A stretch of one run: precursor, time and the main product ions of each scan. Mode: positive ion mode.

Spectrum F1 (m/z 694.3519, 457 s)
HIGH, over 50%	384.193,333.147
MID, 10 to 50%	334.147,691.466,337.105,385.197
LOW, up to 10%	335.162,145.070,692.469,311.169,333.088,496.697,403.144,272.049

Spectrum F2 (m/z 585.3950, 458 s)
HIGH, over 50%	585.400
MID, 10 to 50%	384.193,253.139,430.731,251.100,405.179,583.394,225.106,80.946,273.060,165.970,433.227,253.760,246.091

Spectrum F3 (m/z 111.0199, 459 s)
HIGH, over 50%	97.000,88.023,83.048,99.011
MID, 10 to 50%	96.115,108.045

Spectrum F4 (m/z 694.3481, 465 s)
HIGH, over 50%	333.147,384.194
MID, 10 to 50%	335.222,334.152,692.454,337.109,386.196,272.062,385.196,222.984,581.247,120.105,321.675,324.949

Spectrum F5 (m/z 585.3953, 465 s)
HIGH, over 50%	585.399
MID, 10 to 50%	566.300
LOW, up to 10%	152.014,361.297,316.964,319.976,195.977,139.033,276.005,227.102,232.088,334.152,381.854,385.214

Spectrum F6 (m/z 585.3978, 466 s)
HIGH, over 50%	585.396
MID, 10 to 50%	437.262,572.795,239.127,547.214,301.207
LOW, up to 10%	564.343,135.049,583.397,164.187,441.304,226.946,514.789,227.127

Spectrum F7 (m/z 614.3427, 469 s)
HIGH, over 50%	253.140
MID, 10 to 50%	254.144,301.911,332.402,296.868,386.717,526.975,384.193,309.135,434.124,580.236,453.146,407.081,118.087

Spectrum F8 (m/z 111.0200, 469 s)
HIGH, over 50%	79.017,99.011,100.013,100.957,98.962
MID, 10 to 50%	83.048

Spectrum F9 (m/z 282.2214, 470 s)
HIGH, over 50%	282.222
MID, 10 to 50%	134.096
LOW, up to 10%	163.101,211.132,168.038,242.251,240.137,151.150,211.161,239.884,242.895,210.129,265.252,157.030

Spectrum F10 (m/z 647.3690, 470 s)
HIGH, over 50%	333.145
MID, 10 to 50%	334.147,355.229,337.214,332.260,315.227,351.148,362.204,232.077,335.252,198.860,351.174,521.195,356.244

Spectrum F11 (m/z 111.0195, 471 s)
HIGH, over 50%	96.008,88.001,99.015,106.944

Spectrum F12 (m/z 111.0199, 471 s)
HIGH, over 50%	100.013,97.008,111.020,99.999
MID, 10 to 50%	89.000,106.013,99.013,83.049,98.007,97.033,87.004,100.065

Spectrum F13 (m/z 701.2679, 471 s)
HIGH, over 50%	701.265
MID, 10 to 50%	337.106,253.141,384.191
LOW, up to 10%	337.208,357.064,603.694,663.352,367.201,269.012,385.185,427.396,358.789,698.957

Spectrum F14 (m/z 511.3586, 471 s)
HIGH, over 50%	511.360
MID, 10 to 50%	204.089,331.294,471.121,395.240,80.951
LOW, up to 10%	509.341,227.091,447.132,435.186,377.991,469.426,470.387,323.864

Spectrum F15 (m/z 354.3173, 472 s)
HIGH, over 50%	331.303,354.316,253.187,182.071,283.185,101.039,113.082,131.091,118.077,253.142,331.349
MID, 10 to 50%	194.999,333.310,236.953

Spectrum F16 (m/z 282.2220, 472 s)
HIGH, over 50%	282.219,105.078
MID, 10 to 50%	255.161,251.172,272.026,211.138,177.168,207.096,242.249,195.046,210.133,89.058,197.209,239.173

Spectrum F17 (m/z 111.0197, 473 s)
HIGH, over 50%	98.009,100.011
MID, 10 to 50%	111.020,97.008,97.035,109.014,88.003,109.033,89.003,83.050,88.064

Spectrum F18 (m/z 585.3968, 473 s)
HIGH, over 50%	585.398
MID, 10 to 50%	146.973,283.265,323.246,295.288,250.093,272.115
LOW, up to 10%	201.022,80.946,236.968,232.079,277.169,402.777,495.046

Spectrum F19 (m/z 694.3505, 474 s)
HIGH, over 50%	384.192,333.147
MID, 10 to 50%	385.196,387.277,420.005,692.495,314.118,334.153,162.908,115.115,328.409,168.036,287.972,333.204

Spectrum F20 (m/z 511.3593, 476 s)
HIGH, over 50%	511.360
LOW, up to 10%	509.351,239.233,509.232,117.092,125.064,135.116,257.242,374.751,95.081,81.066,450.007,509.117,477.233

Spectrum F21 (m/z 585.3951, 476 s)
HIGH, over 50%	585.396
MID, 10 to 50%	225.118,567.246,133.083,253.145,327.225
LOW, up to 10%	569.507,236.142,556.681,329.238,391.191,268.956,305.156,300.300

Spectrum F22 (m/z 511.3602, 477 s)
HIGH, over 50%	511.360
MID, 10 to 50%	493.408
LOW, up to 10%	509.346,465.849,205.081,283.232,233.067,469.384,332.279,310.826,82.943,322.203,253.145,289.029

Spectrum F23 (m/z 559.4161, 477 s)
HIGH, over 50%	559.413
MID, 10 to 50%	557.396,333.145,253.144,501.173,291.878,442.164,281.051,467.309,389.177,502.478,454.731,284.276,439.756

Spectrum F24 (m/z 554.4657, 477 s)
HIGH, over 50%	537.448,554.467,529.004,235.154,90.064,538.483,98.115,133.086,254.143,309.149
MID, 10 to 50%	253.144,551.622,552.370,247.118

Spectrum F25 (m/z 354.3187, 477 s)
HIGH, over 50%	354.322,313.285,331.374,95.085,104.142
MID, 10 to 50%	113.076,131.089,315.194,249.147,77.005,271.954,333.309,311.271,99.066

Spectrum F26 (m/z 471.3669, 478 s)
HIGH, over 50%	471.367
MID, 10 to 50%	469.377,333.150
LOW, up to 10%	335.032,175.100,437.125,104.970,280.958,469.349,266.981,274.827,253.145,377.265,399.242

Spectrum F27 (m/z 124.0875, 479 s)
HIGH, over 50%	124.088
MID, 10 to 50%	113.046

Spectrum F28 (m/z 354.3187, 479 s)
HIGH, over 50%	354.321,331.301,313.293,179.958,110.851,350.065,118.073,333.298
MID, 10 to 50%	99.061,127.154,332.308,185.009,314.214,289.059

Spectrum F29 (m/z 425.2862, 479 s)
HIGH, over 50%	425.287,384.194
MID, 10 to 50%	385.198,272.069,216.121,169.042,384.251,242.846,165.111,348.686,423.173,330.069,184.890,195.121

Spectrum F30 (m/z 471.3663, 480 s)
HIGH, over 50%	471.365
MID, 10 to 50%	469.352,253.144,469.367,412.349,267.026,162.110
LOW, up to 10%	276.091,253.166,286.749,103.037,388.154,469.142,436.826

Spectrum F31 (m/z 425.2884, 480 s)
HIGH, over 50%	425.288,384.192,385.200
MID, 10 to 50%	125.031,172.028,197.156,359.833,418.223,159.062,217.035,386.179,385.136,305.170,311.176

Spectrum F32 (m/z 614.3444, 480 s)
HIGH, over 50%	253.142
MID, 10 to 50%	254.144,612.468,333.147,367.056,125.135,385.199,612.243,133.085,289.147,591.163
LOW, up to 10%	606.947,117.051,452.229

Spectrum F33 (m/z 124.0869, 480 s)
HIGH, over 50%	124.086
MID, 10 to 50%	78.220

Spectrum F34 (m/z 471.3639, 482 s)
HIGH, over 50%	471.369
MID, 10 to 50%	190.020,335.032,245.141,269.785,287.176,130.100,334.144,172.947,202.987,403.072,80.949,229.991,254.143

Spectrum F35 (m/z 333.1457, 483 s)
HIGH, over 50%	333.142,149.058
MID, 10 to 50%	135.107,215.187,221.875,187.154,315.085,111.114,263.117,213.040,286.887,218.862,232.076,238.875

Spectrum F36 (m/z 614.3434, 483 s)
HIGH, over 50%	253.142
MID, 10 to 50%	254.146,612.465,211.092
LOW, up to 10%	359.075,254.184,255.147,441.947,197.221,205.115,246.912,555.416,340.879,288.982

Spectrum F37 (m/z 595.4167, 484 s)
HIGH, over 50%	366.264,253.140,365.271,511.357,461.770,430.150,331.081
MID, 10 to 50%	323.210,367.148,422.768,194.128,365.120,290.054,89.060

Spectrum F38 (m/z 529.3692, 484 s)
HIGH, over 50%	529.368
MID, 10 to 50%	194.880,327.222,112.123,301.183,266.033,283.004,256.290,415.694,418.004,527.332,340.069,455.329,212.046

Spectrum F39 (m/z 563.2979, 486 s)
HIGH, over 50%	253.140,333.147
MID, 10 to 50%	254.146,208.167,479.124,339.171,146.963,253.820,276.844,301.221,255.158,232.070,316.271,211.092

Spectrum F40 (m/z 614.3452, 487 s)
HIGH, over 50%	253.143
MID, 10 to 50%	333.144,145.070,572.092,370.156,255.228,337.179,147.047,612.469,254.145,244.842,385.187,412.842,251.065

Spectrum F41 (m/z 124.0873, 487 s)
HIGH, over 50%	124.086
MID, 10 to 50%	120.828

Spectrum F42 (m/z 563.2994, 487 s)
HIGH, over 50%	253.142
MID, 10 to 50%	333.146,334.149,560.539,213.987,257.137,334.188,212.098,238.796,303.115,135.038,302.112,254.144,467.000

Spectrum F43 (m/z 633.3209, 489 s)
HIGH, over 50%	311.166,323.163,267.101
MID, 10 to 50%	249.089,159.045,161.098,268.101,312.170,324.165,162.100,472.260,268.125,135.049,250.100

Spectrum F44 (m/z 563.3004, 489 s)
HIGH, over 50%	253.141,254.149,333.144
MID, 10 to 50%	356.912,189.095,211.095,221.062,547.517,273.747,230.836,563.300,135.044,139.036,334.144

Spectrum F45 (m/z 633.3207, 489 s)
HIGH, over 50%	323.163,311.163,267.097,249.089,135.043,313.174,324.165
MID, 10 to 50%	244.165,172.103,158.957,184.944,333.151,342.165,176.161

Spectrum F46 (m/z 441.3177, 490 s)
HIGH, over 50%	441.316
MID, 10 to 50%	233.732,107.968,439.287,185.117,213.144,321.215,439.524,337.788,161.089,80.948,404.942,410.905
LOW, up to 10%	184.069

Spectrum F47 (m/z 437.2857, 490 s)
HIGH, over 50%	437.286
MID, 10 to 50%	197.077,241.215,195.141,197.849,242.208,251.128,160.986,109.099,190.896,223.118,303.814,175.005,251.049

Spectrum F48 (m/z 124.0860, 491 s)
HIGH, over 50%	124.086
MID, 10 to 50%	96.900

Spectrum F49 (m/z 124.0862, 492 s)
HIGH, over 50%	124.088
MID, 10 to 50%	81.521

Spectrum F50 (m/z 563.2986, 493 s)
HIGH, over 50%	253.143,205.115
MID, 10 to 50%	254.146,333.211,347.010,285.115,147.120,511.497,535.751,561.523,517.282,483.145,163.084,257.139

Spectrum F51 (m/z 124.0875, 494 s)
HIGH, over 50%	124.086
MID, 10 to 50%	82.062

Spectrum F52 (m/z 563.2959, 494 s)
HIGH, over 50%	333.147
MID, 10 to 50%	253.140,334.156,560.285,561.381,257.992,168.041,182.898,254.142,337.107,254.203,319.909,210.884,272.105

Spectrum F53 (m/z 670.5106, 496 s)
HIGH, over 50%	253.187,384.195,360.153,579.763,225.044,134.090,488.134,284.798,485.275,668.000,322.171,631.562,151.037,299.825

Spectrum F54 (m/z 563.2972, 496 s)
HIGH, over 50%	333.146,253.141
MID, 10 to 50%	561.480,395.272,502.126,243.060,478.154,245.088,279.095,358.299,561.388,545.681,261.076,153.015

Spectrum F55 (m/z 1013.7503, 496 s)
HIGH, over 50%	1013.741
MID, 10 to 50%	306.262,272.988,330.246,329.235,772.700,155.083,593.868,1010.455,227.192,253.141,1009.691,568.398,613.316

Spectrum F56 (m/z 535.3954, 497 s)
HIGH, over 50%	253.141
MID, 10 to 50%	211.092,175.152,301.151,255.155,462.684,440.723,152.156,532.406,333.142,243.013,241.194,397.123,424.769

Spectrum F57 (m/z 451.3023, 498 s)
HIGH, over 50%	451.304
MID, 10 to 50%	253.137,165.988,258.247,428.193,379.337,368.097,346.836,200.861
LOW, up to 10%	171.134,199.171,242.844,239.152,428.111

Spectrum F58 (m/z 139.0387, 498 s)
HIGH, over 50%	121.029
MID, 10 to 50%	113.118,93.118
LOW, up to 10%	112.884

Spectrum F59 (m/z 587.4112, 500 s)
HIGH, over 50%	587.416
MID, 10 to 50%	584.435,324.810,503.316,89.056,585.433
LOW, up to 10%	369.127,442.307,437.944,411.094,290.894,328.979,133.086,415.240

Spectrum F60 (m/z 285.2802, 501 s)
HIGH, over 50%	238.832,99.120,139.113,260.149,285.283,261.886,138.911,251.097,279.904,233.896,262.901,235.898,95.081,243.888

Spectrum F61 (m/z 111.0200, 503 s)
HIGH, over 50%	109.022,97.007,87.012,98.007,78.999,100.011,89.005,88.005
MID, 10 to 50%	99.888,84.991

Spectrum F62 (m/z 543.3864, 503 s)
HIGH, over 50%	543.391
MID, 10 to 50%	507.517,167.012,311.089,119.092,260.948,528.460,342.754,225.076,525.043,247.247,163.910,281.131,389.228

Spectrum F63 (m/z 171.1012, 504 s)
HIGH, over 50%	129.057,111.044,171.104
MID, 10 to 50%	101.059,167.156,116.976,112.043,129.105,115.961,147.067

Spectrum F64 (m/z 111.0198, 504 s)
HIGH, over 50%	97.009,88.001,87.006
MID, 10 to 50%	100.017,111.018,109.016,99.017,98.007,88.990,83.049,106.101,109.050

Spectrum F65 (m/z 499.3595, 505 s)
HIGH, over 50%	499.361
MID, 10 to 50%	497.378,227.175,267.163,147.115,171.010,475.428
LOW, up to 10%	476.196,153.087,453.299,459.091,496.383,497.579,403.767

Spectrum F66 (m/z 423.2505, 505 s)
HIGH, over 50%	253.141,397.235,400.226,261.102,185.009,377.219,384.196,371.327,205.019,112.062,199.026,197.090,162.995,385.193

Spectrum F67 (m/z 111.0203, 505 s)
HIGH, over 50%	91.008,97.010,109.021,106.019,83.050,100.013,98.009,88.009
MID, 10 to 50%	108.084,111.020,97.980,95.033,99.011,107.014

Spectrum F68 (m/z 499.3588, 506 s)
HIGH, over 50%	499.358
MID, 10 to 50%	161.097,147.118,135.048,267.124,77.095,121.035,90.978,252.886,177.110,497.373,250.093,417.674,426.763

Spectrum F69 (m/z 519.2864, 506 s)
HIGH, over 50%	519.289
MID, 10 to 50%	512.514,257.169,89.058,266.796,287.177,125.069,472.084,205.107,389.978,517.083,211.051,372.178,121.057

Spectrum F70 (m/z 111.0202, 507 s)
HIGH, over 50%	109.017,78.002,100.013,107.014,83.048,111.020
MID, 10 to 50%	101.135,108.873,100.041

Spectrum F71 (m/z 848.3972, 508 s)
HIGH, over 50%	848.396
MID, 10 to 50%	166.126,115.076,659.507,284.813,237.072,331.171,572.905,253.143,738.504,827.364,311.843,575.711,845.382

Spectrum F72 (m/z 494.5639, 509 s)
HIGH, over 50%	251.071,494.565,363.196,364.188
MID, 10 to 50%	197.950,210.108,492.430,308.800,127.147,182.097,225.945,382.348,178.078,183.083

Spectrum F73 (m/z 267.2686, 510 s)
HIGH, over 50%	109.103,239.878,99.116,113.129,124.121,147.093,208.130,247.935,95.085
MID, 10 to 50%	83.087,123.091,121.099,126.156,123.113

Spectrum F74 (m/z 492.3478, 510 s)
HIGH, over 50%	251.071,363.197
MID, 10 to 50%	250.085,232.082,364.198,252.073,232.124,182.104,233.088,204.076,265.146,492.352,490.321,165.070

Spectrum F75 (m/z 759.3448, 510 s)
HIGH, over 50%	759.344
MID, 10 to 50%	757.403,411.231,167.976,372.231,341.111,756.394,336.248,301.069,329.239,463.116,676.375,757.715,757.367

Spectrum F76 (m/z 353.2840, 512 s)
HIGH, over 50%	331.304,332.305,99.063,313.287,316.759,159.107,253.144
MID, 10 to 50%	117.072,76.944,346.326,109.099,113.076,353.286,131.086

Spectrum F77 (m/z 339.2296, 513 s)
HIGH, over 50%	298.312
MID, 10 to 50%	299.313,256.261,211.098,184.150,260.861,272.811,300.318,98.974,337.216,253.149,197.148
LOW, up to 10%	264.101,337.106

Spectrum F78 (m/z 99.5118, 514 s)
HIGH, over 50%	97.012
MID, 10 to 50%	86.997,88.005

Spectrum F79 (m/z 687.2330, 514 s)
HIGH, over 50%	687.227,584.992,140.069
MID, 10 to 50%	371.219,653.954,663.675,206.876,147.045,253.138,412.764,411.203,606.369,254.143,173.153

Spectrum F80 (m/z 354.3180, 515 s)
HIGH, over 50%	354.320,331.306,253.141,331.348,313.326
MID, 10 to 50%	284.837,286.875,99.063,131.109,80.944,271.083,338.348,113.074,216.925

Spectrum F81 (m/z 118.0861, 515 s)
HIGH, over 50%	118.086
MID, 10 to 50%	76.940

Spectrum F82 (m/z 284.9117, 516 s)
HIGH, over 50%	261.897,279.907,258.100,245.888,235.888,241.056
MID, 10 to 50%	212.878,243.888,281.901,238.875,116.971,216.925,185.109,256.879

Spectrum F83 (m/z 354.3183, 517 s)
HIGH, over 50%	331.300,354.317
MID, 10 to 50%	332.301,313.294,254.143,349.316,117.130,226.959,90.976,312.324,77.006,97.100,261.224,350.381

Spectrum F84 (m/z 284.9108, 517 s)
HIGH, over 50%	261.894,153.060,177.171,283.225,80.950,243.885,86.059
MID, 10 to 50%	233.906,263.898,228.907,262.894,230.869,222.874,111.112

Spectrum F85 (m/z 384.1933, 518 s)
HIGH, over 50%	382.439,341.248,365.356,253.145,345.219
MID, 10 to 50%	277.136,115.969,302.782,357.040,320.809,120.937
LOW, up to 10%	354.026

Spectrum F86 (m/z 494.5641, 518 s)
HIGH, over 50%	494.565
MID, 10 to 50%	253.137,384.197,267.160,231.011,460.203,163.900,218.921,356.995,383.877,263.110,226.950,428.765,336.795

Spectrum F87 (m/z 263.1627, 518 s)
HIGH, over 50%	139.037
MID, 10 to 50%	139.062,217.136,235.898,83.083,121.033,80.948,149.133,207.127,139.118,210.881,136.123

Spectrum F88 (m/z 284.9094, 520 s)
HIGH, over 50%	261.892,281.903,279.903,280.918,175.863,243.894,263.890,238.872,210.881,192.056,251.908
MID, 10 to 50%	198.123,130.950,216.928

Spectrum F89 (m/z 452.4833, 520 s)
HIGH, over 50%	452.483
MID, 10 to 50%	187.037,333.153,417.767,367.391
LOW, up to 10%	130.121,384.196,90.900,286.836,225.885,256.268,429.786,133.938,284.813

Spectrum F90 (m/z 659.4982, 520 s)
HIGH, over 50%	341.247
MID, 10 to 50%	338.335,115.076,291.237,309.285,607.784,149.045,195.013,389.212,643.332,650.324,148.054,339.226,323.167

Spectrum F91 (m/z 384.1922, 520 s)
HIGH, over 50%	382.442,384.190,341.235,231.216,379.833
MID, 10 to 50%	246.846,328.831,157.100,143.961,359.254,342.238,345.257,382.344,337.350

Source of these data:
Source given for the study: Homo sapiens
MS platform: maXis
Preparation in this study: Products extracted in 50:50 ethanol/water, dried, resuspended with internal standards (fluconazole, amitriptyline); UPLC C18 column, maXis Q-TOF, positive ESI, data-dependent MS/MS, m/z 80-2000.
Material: personal beauty product
Method: UPLC-Q-TOF maXis positive mode
Study: Personal Beauty products used during T0 and T7-T9
MassIVE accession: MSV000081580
